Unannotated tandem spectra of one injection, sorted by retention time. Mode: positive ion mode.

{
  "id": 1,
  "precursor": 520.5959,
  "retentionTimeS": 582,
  "productMz": [184.0448, 185.0290, 502.2553, 503.2179],
  "RelativeIntensity": [100, 11, 91, 23]
}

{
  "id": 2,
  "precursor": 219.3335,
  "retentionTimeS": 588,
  "productMz": [107.1212, 113.1151, 121.1431, 133.1338, 135.1091, 137.0906, 145.0933, 149.1070, 159.1273, 161.1149, 163.0801, 175.1386, 177.1135, 191.1374, 201.1239],
  "RelativeIntensity": [21, 4, 23, 4, 100, 24, 7, 8, 6, 7, 16, 6, 20, 6, 10]
}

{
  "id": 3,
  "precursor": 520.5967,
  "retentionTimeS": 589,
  "productMz": [184.0359, 502.2892, 503.2588],
  "RelativeIntensity": [25, 100, 31]
}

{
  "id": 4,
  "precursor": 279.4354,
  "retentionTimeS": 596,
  "productMz": [107.0683, 109.0559, 133.1215, 135.1073, 137.1092, 147.9935, 149.0276, 152.9540, 161.1467, 163.0649, 168.9927, 173.1073, 177.1009, 180.0800, 182.0066, 187.0623, 191.1963, 195.0796, 196.0847, 208.9782, 209.1460, 215.0131, 217.1199, 219.0832, 223.1180, 243.1588, 249.1467, 261.1447],
  "RelativeIntensity": [23, 21, 14, 17, 38, 14, 15, 16, 22, 23, 14, 23, 27, 65, 28, 27, 13, 46, 14, 35, 13, 12, 21, 25, 15, 100, 13, 66]
}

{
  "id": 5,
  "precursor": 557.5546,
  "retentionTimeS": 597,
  "productMz": [213.1157, 229.0470, 285.0186, 371.0783, 376.2561, 412.2738, 426.1000, 477.2097, 484.2096, 492.8968, 493.1483, 497.9813, 511.1782, 512.2526, 513.1252, 522.2444, 533.8185, 537.9474, 538.2565, 538.7894, 539.2025, 539.5308, 540.2740, 541.1716, 546.7438, 548.4850, 551.5270, 553.8348],
  "RelativeIntensity": [13, 31, 15, 16, 18, 13, 16, 20, 12, 21, 28, 22, 13, 15, 13, 26, 16, 17, 55, 20, 48, 36, 100, 46, 14, 14, 15, 13]
}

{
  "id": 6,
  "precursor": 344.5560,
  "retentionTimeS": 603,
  "productMz": [102.1086, 120.1052, 197.9917, 300.2982, 301.2632],
  "RelativeIntensity": [50, 100, 9, 61, 14]
}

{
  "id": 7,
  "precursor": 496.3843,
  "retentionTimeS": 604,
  "productMz": [184.0195, 185.0845, 478.2845, 479.2762],
  "RelativeIntensity": [100, 6, 76, 13]
}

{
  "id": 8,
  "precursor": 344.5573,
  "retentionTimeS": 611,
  "productMz": [120.1423, 149.0530, 155.0846, 162.9908, 240.2002, 241.1157, 244.9050, 279.2161, 280.2110, 282.3087, 284.1459, 285.1420, 295.2719, 296.9698, 298.1540, 300.2499, 301.2349, 302.2403, 326.1457, 326.3483, 327.2238, 330.1780, 335.1162],
  "RelativeIntensity": [100, 9, 6, 6, 94, 11, 45, 11, 6, 13, 26, 9, 6, 15, 15, 84, 20, 9, 10, 16, 8, 9, 9]
}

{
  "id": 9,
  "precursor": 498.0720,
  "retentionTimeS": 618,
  "productMz": [184.0088, 236.1336, 478.3139, 479.3301, 480.3382, 481.3457],
  "RelativeIntensity": [23, 9, 100, 31, 73, 26]
}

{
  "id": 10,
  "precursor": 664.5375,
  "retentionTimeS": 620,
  "productMz": [338.1578, 357.0805, 484.3340, 498.2834, 533.0673, 535.1733, 544.3140, 551.2380, 552.2395, 553.2118, 583.0135, 584.1873, 600.7263, 601.8740, 602.5408, 604.2363, 607.3054, 607.5179, 608.2736, 618.3528, 625.1155, 628.9993, 645.3185, 646.3037, 647.2631, 648.3640, 653.6138, 656.7831],
  "RelativeIntensity": [9, 9, 10, 9, 13, 20, 9, 41, 36, 14, 11, 49, 12, 10, 13, 14, 100, 12, 43, 9, 10, 9, 21, 35, 58, 18, 10, 10]
}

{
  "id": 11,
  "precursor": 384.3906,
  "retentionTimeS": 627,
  "productMz": [216.0224, 217.0530, 230.0941, 244.0400, 258.0569, 296.0334, 300.0781, 366.1444, 367.1443],
  "RelativeIntensity": [48, 6, 8, 19, 12, 6, 7, 100, 26]
}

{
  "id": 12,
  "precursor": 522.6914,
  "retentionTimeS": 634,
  "productMz": [184.0216, 367.2970, 419.0415, 464.9980, 501.0384, 501.3579, 501.6016, 501.9900, 504.2837, 505.2722, 506.0484],
  "RelativeIntensity": [18, 5, 8, 30, 4, 6, 8, 5, 100, 25, 5]
}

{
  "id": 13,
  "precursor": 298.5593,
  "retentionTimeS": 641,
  "productMz": [136.9906, 180.0510, 181.1104, 181.9906, 197.1780, 219.0220, 230.0846, 261.2407, 279.1747, 280.0515, 282.1777],
  "RelativeIntensity": [7, 76, 11, 11, 6, 9, 5, 6, 27, 100, 6]
}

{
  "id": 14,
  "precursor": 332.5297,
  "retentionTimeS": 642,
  "productMz": [128.0733, 211.1204, 240.2333, 241.2813, 313.1168],
  "RelativeIntensity": [5, 16, 100, 12, 8]
}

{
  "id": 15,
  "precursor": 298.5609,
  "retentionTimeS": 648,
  "productMz": [153.0214, 157.0217, 163.0896, 180.0523, 180.9658, 211.0844, 241.9574, 251.2094, 261.2690, 263.1779, 270.1470, 278.8909, 279.2009, 280.0499, 280.8553, 281.2870],
  "RelativeIntensity": [5, 4, 6, 88, 6, 8, 8, 6, 9, 5, 9, 7, 29, 100, 9, 8]
}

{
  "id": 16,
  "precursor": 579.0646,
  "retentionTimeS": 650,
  "productMz": [254.1884, 282.1618, 300.0461, 300.2787, 323.3086, 405.1899, 406.2076, 411.1020, 429.0627, 513.2089, 515.9999, 526.2559, 532.2471, 535.0244, 541.1358, 550.2517, 559.3494, 560.2050, 560.7286, 561.1539, 561.6965, 561.9674, 569.7238, 570.2590, 571.2314, 576.4546, 577.1172, 577.4055],
  "RelativeIntensity": [10, 13, 8, 8, 7, 100, 29, 6, 10, 6, 6, 6, 20, 7, 10, 26, 9, 13, 9, 18, 10, 14, 25, 15, 12, 6, 10, 8]
}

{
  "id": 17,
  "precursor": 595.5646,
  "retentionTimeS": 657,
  "productMz": [199.0280, 214.9581, 227.1642, 243.1123, 245.0842, 259.0868, 271.0536, 273.1418, 287.1205, 315.1937, 331.1140, 347.1042, 375.1815, 423.1205, 469.1909, 470.1177, 471.1694, 509.2119, 510.2218, 511.1412, 512.0581, 519.6168, 531.9906, 550.8762, 573.8663, 577.2379, 579.2784, 588.3063],
  "RelativeIntensity": [14, 7, 9, 15, 7, 5, 12, 8, 10, 8, 39, 13, 10, 5, 66, 8, 8, 100, 31, 7, 7, 5, 6, 6, 6, 15, 13, 9]
}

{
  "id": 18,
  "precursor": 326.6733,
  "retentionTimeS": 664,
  "productMz": [120.9902, 123.1117, 147.1349, 171.1155, 186.1650, 187.1727, 209.0292, 210.0840, 214.1472, 236.1157, 245.1590, 246.1468, 250.9593, 252.0218, 268.9595, 271.0632, 277.2406, 283.1464, 303.1168, 307.2825, 309.0396, 310.0844, 310.3003, 317.9907, 324.8915],
  "RelativeIntensity": [7, 15, 6, 6, 100, 34, 7, 6, 12, 6, 5, 6, 7, 5, 7, 6, 6, 7, 11, 22, 7, 6, 9, 10, 5]
}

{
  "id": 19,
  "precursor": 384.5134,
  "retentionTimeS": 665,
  "productMz": [216.0103, 217.0351, 230.0023, 244.0739, 258.0383, 270.0495, 272.0565, 295.9714, 300.0621, 366.1467, 367.1420],
  "RelativeIntensity": [40, 5, 6, 13, 11, 4, 4, 5, 6, 100, 22]
}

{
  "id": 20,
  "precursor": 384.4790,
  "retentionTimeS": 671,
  "productMz": [216.0211, 217.0276, 230.0505, 244.0587, 258.0707, 282.0739, 296.0953, 300.1113, 366.1536, 367.1553],
  "RelativeIntensity": [46, 6, 7, 15, 10, 4, 7, 4, 100, 26]
}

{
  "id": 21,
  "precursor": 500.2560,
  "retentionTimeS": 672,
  "productMz": [226.1128, 236.1267, 237.1073, 247.0779, 372.1197, 373.1609, 397.1761, 419.1591, 420.2383, 438.3974, 454.1408, 462.2049, 465.0395, 469.1933, 476.2794, 480.2420, 481.3138, 482.3660, 482.9919, 483.3366, 484.0807, 484.4045, 485.1222],
  "RelativeIntensity": [6, 7, 4, 11, 6, 8, 4, 8, 4, 4, 4, 5, 14, 8, 5, 6, 10, 100, 7, 28, 6, 7, 7]
}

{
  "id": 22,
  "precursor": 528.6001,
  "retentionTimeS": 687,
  "productMz": [154.0273, 171.0673, 255.1077, 273.1128, 327.1227, 429.0946, 430.1538, 468.1127, 469.1292, 481.3743, 483.3014, 509.1394, 509.4120, 510.3495, 511.2737, 511.4411, 512.3500],
  "RelativeIntensity": [6, 9, 6, 11, 5, 9, 7, 8, 4, 6, 7, 4, 6, 100, 55, 9, 10]
}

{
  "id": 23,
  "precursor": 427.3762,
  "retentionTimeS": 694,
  "productMz": [147.0067, 158.9369, 244.1860, 267.1760, 270.2082, 284.1141, 301.2014, 302.0937, 303.1595, 311.3602, 315.1611, 324.3048, 327.1612, 327.9785, 331.1047, 339.1679, 353.2413, 357.0821, 380.2722, 381.2872, 391.2040, 392.2375, 398.3054, 407.2826, 408.2590, 409.2584, 409.8274, 410.3037],
  "RelativeIntensity": [6, 5, 5, 5, 5, 9, 10, 17, 20, 5, 7, 10, 20, 5, 5, 9, 7, 7, 6, 15, 23, 7, 6, 5, 31, 100, 6, 34]
}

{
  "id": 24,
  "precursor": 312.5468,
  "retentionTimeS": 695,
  "productMz": [107.0528, 121.0836, 142.8834, 147.0841, 151.1134, 155.9581, 190.9810, 199.9745, 210.9905, 216.0223, 224.9282, 237.1704, 255.1466, 255.8649, 256.0228, 261.1781, 265.1428, 266.1888, 267.0836, 284.1779, 285.1157, 292.9611, 293.2156, 294.0669, 295.8027, 298.8346, 303.1781, 309.8033],
  "RelativeIntensity": [33, 37, 59, 22, 25, 37, 22, 37, 30, 37, 51, 45, 25, 59, 43, 43, 60, 24, 46, 40, 65, 34, 100, 88, 26, 30, 33, 43]
}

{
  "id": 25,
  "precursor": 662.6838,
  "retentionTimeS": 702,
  "productMz": [195.9710, 218.0880, 236.1178, 336.1692, 337.1072, 354.1500, 449.1689, 495.1839, 496.1072, 535.1506, 549.2379, 550.2246, 551.1727],
  "RelativeIntensity": [4, 15, 4, 99, 20, 5, 28, 5, 4, 4, 100, 28, 7]
}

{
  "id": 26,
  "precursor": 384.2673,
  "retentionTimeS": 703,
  "productMz": [216.0557, 217.0248, 230.0309, 244.0565, 245.1901, 258.0619, 263.2140, 296.1055, 337.2375, 366.1651, 367.1124],
  "RelativeIntensity": [40, 9, 6, 20, 6, 13, 5, 6, 7, 100, 22]
}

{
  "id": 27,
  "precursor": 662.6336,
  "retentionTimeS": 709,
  "productMz": [196.0469, 218.1070, 236.0698, 332.0915, 336.1119, 337.0870, 354.1377, 449.1904, 450.1213, 489.2699, 495.2275, 496.1674, 549.2279, 550.1982, 551.2346, 552.1594, 602.2891, 607.2246, 607.5439, 608.2967, 625.1107, 627.0723, 641.0253, 642.5135, 643.2666, 644.3968, 645.3453, 646.2451],
  "RelativeIntensity": [6, 8, 10, 12, 99, 11, 6, 35, 6, 9, 43, 13, 100, 26, 85, 7, 10, 47, 9, 7, 7, 8, 6, 7, 33, 15, 15, 9]
}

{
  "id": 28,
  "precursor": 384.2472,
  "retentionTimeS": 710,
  "productMz": [216.0226, 217.0638, 230.0145, 244.0298, 258.0835, 272.1193, 282.1068, 296.0839, 300.0981, 308.2027, 366.1362, 367.1435],
  "RelativeIntensity": [41, 6, 8, 14, 13, 4, 4, 5, 5, 7, 100, 23]
}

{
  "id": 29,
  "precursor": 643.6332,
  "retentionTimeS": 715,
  "productMz": [255.1257, 341.0213, 359.1279, 359.3409, 360.1773, 428.1471, 459.1768, 460.1941, 477.1782, 506.0532, 553.1279, 579.8657, 593.4307, 599.2375, 600.2625, 602.8813, 603.5534, 606.0083, 607.1584, 620.2104, 623.8713, 624.2160, 624.3942, 625.2976, 626.4319, 626.9739, 627.1993, 627.4470],
  "RelativeIntensity": [43, 25, 73, 23, 36, 23, 27, 32, 23, 21, 19, 19, 18, 27, 18, 20, 30, 38, 32, 30, 36, 73, 37, 100, 19, 31, 18, 19]
}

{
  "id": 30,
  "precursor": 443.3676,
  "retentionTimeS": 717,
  "productMz": [205.0826, 244.9689, 261.0815, 276.9304, 286.0471, 301.1376, 302.1269, 315.1481, 316.1038, 318.1760, 379.2880, 380.1211, 381.2736, 382.1864, 383.1572, 395.3481, 397.2316, 399.2646, 406.4180, 407.1880, 408.0970, 409.3376, 411.9532, 418.9839, 423.3074, 424.2296, 425.2195, 426.2060],
  "RelativeIntensity": [14, 10, 22, 10, 10, 20, 10, 32, 12, 13, 11, 11, 12, 19, 17, 14, 22, 13, 12, 45, 10, 18, 11, 9, 38, 100, 94, 41]
}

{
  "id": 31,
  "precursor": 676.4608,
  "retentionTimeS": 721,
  "productMz": [218.1077, 232.1029, 336.1469, 337.1339, 350.1412, 351.1369, 354.1127, 449.2287, 450.1646, 463.2159, 464.1391, 549.2546, 550.2307, 563.2530, 564.2070, 656.2916],
  "RelativeIntensity": [12, 8, 87, 20, 46, 6, 8, 14, 6, 29, 6, 41, 12, 100, 16, 5]
}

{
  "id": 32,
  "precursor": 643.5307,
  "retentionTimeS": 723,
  "productMz": [287.1172, 355.2604, 359.2286, 415.2296, 445.3069, 459.2319, 508.0658, 513.0825, 569.2029, 579.0753, 580.2419, 581.2065, 581.4335, 596.1199, 597.2020, 598.2646, 602.9463, 607.2921, 608.2798, 609.2185, 623.2565, 624.3155, 624.6954, 625.3694, 625.9802, 626.3644, 627.2040, 633.6443],
  "RelativeIntensity": [11, 13, 50, 18, 11, 14, 12, 13, 14, 11, 15, 24, 18, 11, 22, 19, 33, 17, 13, 20, 46, 100, 12, 50, 21, 24, 16, 11]
}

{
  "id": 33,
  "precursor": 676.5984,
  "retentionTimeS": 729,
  "productMz": [218.0565, 232.1277, 336.1339, 337.1207, 350.1628, 351.1295, 354.1332, 368.1248, 449.1807, 463.2136, 548.7511, 549.2162, 550.2766, 563.2362, 564.2504],
  "RelativeIntensity": [12, 4, 87, 24, 50, 7, 12, 4, 14, 18, 5, 36, 10, 100, 29]
}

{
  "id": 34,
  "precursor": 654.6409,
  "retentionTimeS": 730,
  "productMz": [196.0959, 198.1580, 200.1270, 210.1047, 211.2661, 214.1094, 228.0622, 228.2123, 282.0842, 314.1755, 329.0869, 359.0472, 368.1859, 427.1946, 441.2846, 468.2856, 522.8656, 527.2156, 528.2698, 541.2571, 542.3428, 554.0845, 603.4592, 609.1471, 611.9601, 626.1606, 635.8348, 636.2045],
  "RelativeIntensity": [81, 7, 8, 100, 27, 45, 14, 11, 6, 19, 7, 8, 6, 17, 21, 7, 6, 36, 6, 27, 5, 6, 6, 5, 6, 20, 6, 10]
}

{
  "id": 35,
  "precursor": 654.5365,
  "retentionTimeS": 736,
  "productMz": [196.0972, 210.1729, 214.0424, 325.1383, 369.0858, 399.1482, 459.1602, 524.2740, 527.2556, 580.6669, 594.7415, 601.4155, 609.0829, 609.3003, 612.6010, 617.2742, 618.2162, 619.2639, 621.6104, 623.4798, 634.0967, 635.3265, 636.2836, 637.1311, 637.3276, 637.7474, 638.5040, 646.2545],
  "RelativeIntensity": [100, 84, 30, 24, 35, 23, 46, 21, 62, 25, 22, 21, 42, 30, 41, 27, 28, 26, 32, 25, 31, 69, 78, 67, 22, 27, 34, 26]
}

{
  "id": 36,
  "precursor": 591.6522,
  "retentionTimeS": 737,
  "productMz": [256.1909, 469.7162, 473.6525, 511.1779, 512.1855, 512.6699, 517.1706, 518.1273, 518.6237, 525.1804, 526.1401, 526.6805, 527.1259, 527.6616, 535.1298, 535.6553, 536.1459, 568.6952, 572.6765, 575.1612, 581.1775, 581.6582, 582.1506, 582.6813, 583.1555, 583.6512, 584.1102, 589.3680],
  "RelativeIntensity": [56, 21, 20, 28, 43, 34, 57, 55, 18, 45, 100, 40, 28, 19, 49, 34, 19, 23, 19, 20, 40, 44, 27, 70, 46, 30, 23, 45]
}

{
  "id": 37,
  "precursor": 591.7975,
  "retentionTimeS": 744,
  "productMz": [256.1314, 433.1640, 449.0972, 475.7490, 518.1842, 518.6806, 519.2034, 519.7386, 524.1305, 524.7520, 525.2179, 526.1525, 532.1649, 533.1530, 533.6713, 534.1154, 542.1683, 542.6093, 543.2069, 560.1210, 573.6741, 576.6208, 581.1445, 581.6396, 582.1638, 582.6416, 583.1482, 583.6371],
  "RelativeIntensity": [52, 22, 18, 23, 48, 20, 76, 34, 41, 16, 24, 17, 39, 100, 38, 23, 53, 27, 30, 28, 19, 17, 19, 51, 37, 65, 46, 40]
}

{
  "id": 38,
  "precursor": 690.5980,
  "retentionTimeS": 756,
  "productMz": [218.0772, 232.1383, 334.1505, 336.1574, 337.1224, 350.1500, 351.1312, 354.1265, 368.1625, 410.1478, 411.1679, 463.1898, 477.2126, 563.2190, 564.2331, 565.2120, 577.2325, 578.2560],
  "RelativeIntensity": [5, 16, 4, 75, 14, 93, 30, 10, 15, 38, 11, 33, 18, 100, 19, 5, 64, 12]
}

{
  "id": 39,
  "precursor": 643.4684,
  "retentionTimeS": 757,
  "productMz": [303.2543, 331.0480, 339.2101, 341.2753, 347.1314, 359.2428, 360.1257, 444.1129, 447.3206, 461.1529, 465.2757, 503.2619, 543.8347, 583.4446, 597.0499, 597.9039, 601.0850, 606.3480, 607.3665, 608.3865, 615.8351, 623.2622, 623.9460, 624.2781, 625.1587, 626.0234, 626.3594, 627.3765],
  "RelativeIntensity": [19, 12, 18, 17, 12, 100, 20, 10, 12, 14, 13, 9, 9, 31, 11, 10, 9, 10, 12, 10, 10, 18, 20, 25, 23, 22, 9, 11]
}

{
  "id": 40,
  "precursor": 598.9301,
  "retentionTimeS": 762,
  "productMz": [256.1873, 457.1818, 504.1679, 509.1526, 510.2502, 518.2098, 518.6901, 519.1691, 520.2189, 524.1695, 524.6783, 525.1254, 525.6771, 528.1593, 532.1224, 533.1688, 533.6619, 534.1984, 542.1285, 542.5964, 543.1812, 584.6177, 588.1833, 588.6916, 589.1953, 589.6555, 590.6689, 591.2039],
  "RelativeIntensity": [75, 26, 23, 22, 22, 66, 26, 80, 34, 68, 36, 38, 32, 38, 25, 100, 79, 71, 87, 27, 28, 29, 37, 98, 57, 60, 66, 24]
}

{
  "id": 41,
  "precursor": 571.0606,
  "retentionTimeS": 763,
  "productMz": [201.0467, 256.1658, 256.7457, 257.1817, 258.2521, 284.2293, 285.2607, 383.1368, 411.7896, 413.2430, 414.1982, 419.1738, 474.2586, 496.1381, 505.1807, 514.1874, 527.2075, 532.2191, 533.2423, 553.2097, 553.7297, 556.7007, 557.6644, 561.7313, 562.2178, 562.7463, 563.1963],
  "RelativeIntensity": [7, 100, 4, 14, 5, 83, 17, 5, 5, 23, 5, 5, 5, 6, 12, 5, 16, 14, 4, 7, 5, 15, 5, 79, 35, 14, 6]
}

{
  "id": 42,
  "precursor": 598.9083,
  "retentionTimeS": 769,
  "productMz": [256.1970, 433.1480, 466.6546, 480.6708, 518.1315, 519.1547, 519.6688, 520.1633, 524.1201, 524.6420, 525.6736, 532.1450, 533.1827, 533.6475, 542.1353, 542.6114, 543.1898, 579.1282, 580.2329, 580.6776, 581.1900, 582.1852, 588.1549, 588.6581, 589.1948, 589.7045, 590.1891, 590.6880],
  "RelativeIntensity": [74, 27, 26, 26, 71, 82, 52, 32, 56, 35, 49, 24, 100, 76, 70, 26, 59, 23, 27, 44, 47, 24, 49, 59, 39, 75, 94, 37]
}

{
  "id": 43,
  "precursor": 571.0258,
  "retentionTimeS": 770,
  "productMz": [219.0065, 256.1677, 257.1707, 284.1936, 285.1782, 371.1891, 398.4268, 413.0606, 413.2300, 439.1074, 457.2262, 513.1315, 514.2036, 527.2526, 532.1734, 532.3733, 535.2033, 535.4628, 548.7723, 551.3551, 552.3180, 552.6568, 553.3309, 554.0450, 554.4562, 556.8008, 561.7322, 562.2040],
  "RelativeIntensity": [8, 57, 10, 100, 18, 20, 12, 22, 12, 8, 22, 27, 12, 13, 10, 10, 9, 9, 13, 29, 40, 10, 29, 8, 10, 14, 34, 24]
}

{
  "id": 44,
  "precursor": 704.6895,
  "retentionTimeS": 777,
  "productMz": [232.0838, 250.1072, 350.1489, 351.1699, 368.1542, 477.1737, 577.2457, 578.2604],
  "RelativeIntensity": [17, 5, 100, 21, 12, 28, 97, 27]
}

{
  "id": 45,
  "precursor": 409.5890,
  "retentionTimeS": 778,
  "productMz": [173.0466, 195.1070, 209.1362, 211.0925, 213.1264, 223.1404, 225.1383, 227.1222, 229.1035, 239.1637, 249.1577, 265.1323, 267.1427, 268.1384, 281.1190, 283.1358, 284.1479, 285.1453, 286.1326, 307.1152, 308.1626, 321.1664, 327.1033, 351.2316, 365.2245, 373.2487, 391.2340, 392.2490],
  "RelativeIntensity": [10, 8, 14, 7, 8, 15, 13, 13, 7, 12, 17, 22, 100, 22, 7, 20, 75, 77, 11, 14, 7, 12, 7, 14, 25, 8, 88, 20]
}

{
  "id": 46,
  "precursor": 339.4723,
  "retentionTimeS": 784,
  "productMz": [149.1339, 163.1084, 177.2011, 185.1459, 195.1319, 199.1467, 213.1739, 227.1488, 241.2265, 251.1689, 255.2601, 269.1859, 283.2076, 303.2970, 304.2932, 321.2457, 322.2279],
  "RelativeIntensity": [6, 5, 4, 7, 5, 7, 6, 5, 9, 5, 9, 7, 6, 31, 9, 100, 17]
}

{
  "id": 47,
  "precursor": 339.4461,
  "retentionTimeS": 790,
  "productMz": [121.1386, 135.1218, 153.0994, 167.1068, 173.0100, 177.1506, 185.1045, 195.0910, 199.1060, 209.1567, 221.0688, 223.2361, 227.1435, 237.1866, 241.1403, 247.1998, 255.1408, 265.2155, 269.1085, 297.1501, 303.2855, 321.2664, 322.0246],
  "RelativeIntensity": [8, 7, 5, 8, 5, 4, 8, 10, 5, 6, 5, 8, 7, 10, 11, 5, 12, 8, 5, 5, 52, 100, 11]
}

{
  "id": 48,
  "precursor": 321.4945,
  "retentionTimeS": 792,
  "productMz": [135.1312, 148.9957, 161.9538, 190.0148, 265.1738, 272.0364, 273.1393, 290.0867, 290.9991, 302.1748, 303.2383, 304.3099],
  "RelativeIntensity": [5, 5, 20, 11, 6, 8, 5, 100, 6, 4, 56, 8]
}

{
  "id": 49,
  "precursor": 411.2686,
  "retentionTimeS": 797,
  "productMz": [147.1054, 173.0410, 175.0706, 191.0603, 192.0212, 201.1472, 213.1470, 215.0559, 225.0852, 227.1137, 267.0944, 269.1535, 297.1847, 323.1413, 327.1805, 391.2359, 392.3086, 393.2502, 394.2625],
  "RelativeIntensity": [4, 11, 6, 11, 5, 5, 7, 9, 4, 4, 12, 6, 5, 9, 7, 6, 5, 100, 28]
}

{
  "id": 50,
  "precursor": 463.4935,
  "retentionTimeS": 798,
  "productMz": [141.1159, 157.0115, 210.0975, 319.1162, 323.7978, 329.1755, 335.2413, 337.1063, 339.2961, 355.1318, 356.2236, 363.2476, 382.1782, 399.0549, 400.2091, 403.2000, 403.6834, 404.2690, 416.9373, 417.1907, 419.0139, 419.3906, 421.2050, 429.1454, 444.1800, 445.2704, 446.2770, 447.2730],
  "RelativeIntensity": [9, 12, 9, 17, 9, 10, 11, 19, 15, 100, 19, 9, 11, 12, 9, 19, 10, 10, 8, 22, 12, 24, 9, 10, 14, 31, 51, 35]
}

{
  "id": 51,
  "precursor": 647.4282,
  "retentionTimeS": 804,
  "productMz": [234.9644, 291.0385, 292.1908, 307.0883, 317.2150, 322.3088, 329.0425, 330.0860, 333.2061, 347.1915, 367.0866, 385.1697, 386.1489, 423.2036, 441.2435, 442.2345, 443.1707, 477.2370, 479.1885, 535.1674, 584.2521, 591.2767, 592.2867, 611.3662, 616.3343, 629.3049, 630.3790, 645.4456],
  "RelativeIntensity": [13, 12, 5, 7, 4, 4, 11, 5, 7, 14, 7, 32, 10, 7, 100, 35, 4, 8, 4, 6, 5, 48, 22, 26, 5, 7, 7, 4]
}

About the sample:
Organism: Fungi
MS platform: amaZon X
Preparation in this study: Crude extracts of fungal strains in pure culture analysed by UPLC-ESI-MS/MS on an amaZon X ion trap.
Sample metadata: setting: root endosphere isolate; material: crude extract of pure fungal culture; method: UPLC-ESI-MS/MS, amaZon X
Dataset: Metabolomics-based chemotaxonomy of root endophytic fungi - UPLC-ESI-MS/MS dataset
